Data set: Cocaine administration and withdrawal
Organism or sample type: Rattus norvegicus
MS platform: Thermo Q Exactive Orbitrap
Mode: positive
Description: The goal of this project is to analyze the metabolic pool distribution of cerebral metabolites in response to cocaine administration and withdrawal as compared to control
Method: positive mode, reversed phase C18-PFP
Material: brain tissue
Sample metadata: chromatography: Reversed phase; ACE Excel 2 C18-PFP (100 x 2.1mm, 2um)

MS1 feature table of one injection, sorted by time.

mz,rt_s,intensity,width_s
385.6,89,3.0e4,1
224.0,89,5.2e4,3
417.0,89,4.3e4,3
248.8,90,8.1e4,3
561.7,90,5.8e4,3
564.4,90,3.4e4,3
581.1,90,3.3e4,2
172.2,90,3.1e4,6
375.2,91,7.1e4,2
494.9,91,5.5e4,3
493.7,91,5.0e4,2
438.2,91,4.9e4,3
299.9,91,3.2e4,3
380.0,91,1.3e5,1
257.2,91,1.1e5,2
219.2,91,4.5e4,2
510.1,92,9.0e4,2
255.6,92,8.0e4,2
397.2,92,4.7e4,2
541.5,92,3.9e4,2
391.2,92,3.2e4,2
379.4,92,3.2e4,2
246.3,92,3.0e4,4
203.2,93,4.3e4,2
405.6,93,8.1e4,2
540.3,93,6.2e4,1
140.2,93,4.9e4,2
303.0,93,4.4e4,2
271.2,94,6.7e4,2
364.0,94,5.2e4,3
318.1,94,4.8e4,2
178.1,94,8.2e4,2
237.1,94,5.9e4,2
125.1,94,3.9e4,24
255.5,95,6.2e4,2
310.2,95,6.1e4,6
504.6,95,6.3e4,2
189.2,95,5.5e4,2
190.2,95,3.6e4,4
586.7,95,3.5e4,2
510.1,95,3.3e4,3
243.4,95,8.3e4,1
485.4,95,5.2e4,1
226.1,95,4.4e4,2
472.7,96,3.6e4,2
456.1,96,4.7e4,5
221.1,96,6.1e4,2
393.2,96,3.1e4,3
378.1,96,3.0e4,9
103.2,97,5.4e4,20
391.0,97,3.6e4,3
182.1,97,3.1e4,19
239.1,97,6.3e4,2
153.2,97,5.4e4,21
253.2,97,4.8e4,2
455.2,97,4.3e4,2
179.0,98,9.3e4,2
339.2,98,6.8e4,2
234.1,98,5.5e4,3
427.3,98,5.4e4,2
340.1,98,3.0e4,2
168.2,98,8.8e4,3
96.0,98,7.8e4,8
227.7,98,7.0e4,2
264.1,98,6.1e4,3
178.3,98,4.2e4,2
311.2,98,3.9e4,2
164.1,98,3.7e4,19
257.2,98,3.1e4,3
186.1,99,8.1e4,20
144.2,99,6.5e4,4
215.1,99,3.1e4,14
293.1,100,6.7e4,2
298.1,100,5.0e4,3
284.4,100,3.2e4,3
412.0,100,6.3e4,2
117.3,100,4.9e4,4
179.2,101,9.2e4,2
283.1,101,3.5e4,4
319.3,101,7.7e4,7
259.1,101,9.9e4,2
339.1,101,5.0e4,2
404.2,101,4.0e4,2
217.2,102,1.4e5,2
423.3,102,4.5e4,3
366.1,102,1.4e5,2
100.2,102,8.5e4,2
413.2,102,6.0e4,2
423.1,102,3.7e4,4
414.1,102,3.1e4,2
150.1,103,1.2e5,2
505.7,104,1.3e5,2
243.3,104,1.3e5,2
485.4,104,6.5e4,2
416.1,104,5.6e4,2
353.0,104,5.5e4,2
192.1,104,4.8e4,2
241.2,104,3.4e4,3
456.8,104,4.2e4,2
269.2,104,3.1e4,2
249.1,104,1.0e5,2
364.1,104,4.2e4,10
346.1,105,9.0e4,10
292.3,105,3.2e4,2
301.0,105,1.2e5,2
216.1,105,8.5e4,2
223.1,105,4.4e4,6
384.8,105,3.8e4,3
306.0,106,4.7e4,3
252.1,106,3.1e4,7
201.1,106,8.1e4,2
305.4,106,4.8e4,2
202.0,106,4.7e4,5
458.0,106,4.0e4,3
184.1,106,3.9e4,6
250.2,106,1.2e5,2
220.1,106,4.6e4,5
228.2,106,3.2e4,2
455.1,106,3.2e4,2
195.0,107,9.0e4,5
237.1,107,3.6e4,2
290.1,108,1.3e5,2
222.2,108,4.0e4,7
117.2,108,3.5e4,7
89.4,108,3.4e4,5
131.3,108,5.8e4,18
279.1,109,8.6e4,3
185.2,109,5.8e4,7
204.1,109,4.5e4,2
251.2,109,1.3e5,2
257.1,109,1.0e5,2
161.2,109,4.1e4,7
239.1,110,1.0e5,2
95.9,110,7.6e4,9
544.0,110,4.0e4,2
287.1,110,3.2e4,2
317.9,110,9.5e4,1
532.6,110,8.1e4,2
218.2,110,6.5e4,2
305.0,110,5.9e4,3
291.0,110,4.6e4,2
586.4,110,4.6e4,2
452.2,110,3.6e4,3
303.6,110,3.5e4,2
127.2,111,4.9e4,21
338.2,111,1.3e5,3
336.4,111,6.0e4,3
337.3,111,4.2e4,3
346.0,111,4.1e4,3
254.6,111,4.1e4,4
259.2,111,3.9e4,2
336.7,112,6.6e4,3
333.8,112,4.6e4,2
311.0,112,4.3e4,3
520.2,112,3.8e4,2
649.2,112,3.4e4,4
687.0,112,3.4e4,2
299.3,112,3.3e4,3
313.7,112,3.2e4,2
744.2,112,3.0e4,2
310.0,112,1.2e5,3
296.9,112,1.1e5,2
713.8,112,1.1e5,1
282.9,112,7.1e4,2
226.1,112,5.8e4,3
264.1,112,4.6e4,2
684.6,112,3.6e4,2
353.1,112,3.2e4,7
309.6,112,1.0e5,4
441.2,112,9.4e4,3
282.4,112,6.7e4,2
251.2,112,5.4e4,3
255.0,112,5.3e4,2
345.3,112,4.3e4,3
812.3,112,4.3e4,2
149.1,112,3.9e4,32
277.2,113,1.0e5,2
362.1,113,9.9e4,2
526.8,113,3.9e4,2
521.2,113,3.4e4,6
225.1,113,1.4e5,2
246.2,113,4.4e4,2
281.2,113,3.9e4,2
525.9,113,3.2e4,1
203.2,114,9.5e4,2
216.2,114,3.5e4,7
160.2,114,3.1e4,7
404.2,115,5.7e4,4
490.1,115,3.7e4,4
654.4,115,3.2e4,2
398.2,115,3.8e4,2
436.3,115,3.3e4,2
418.1,115,1.0e5,2
428.7,115,7.2e4,2
456.0,115,6.9e4,2
455.5,116,1.4e5,2
478.8,116,8.3e4,2
352.1,116,7.4e4,7
364.8,116,5.9e4,4
606.8,116,4.9e4,3
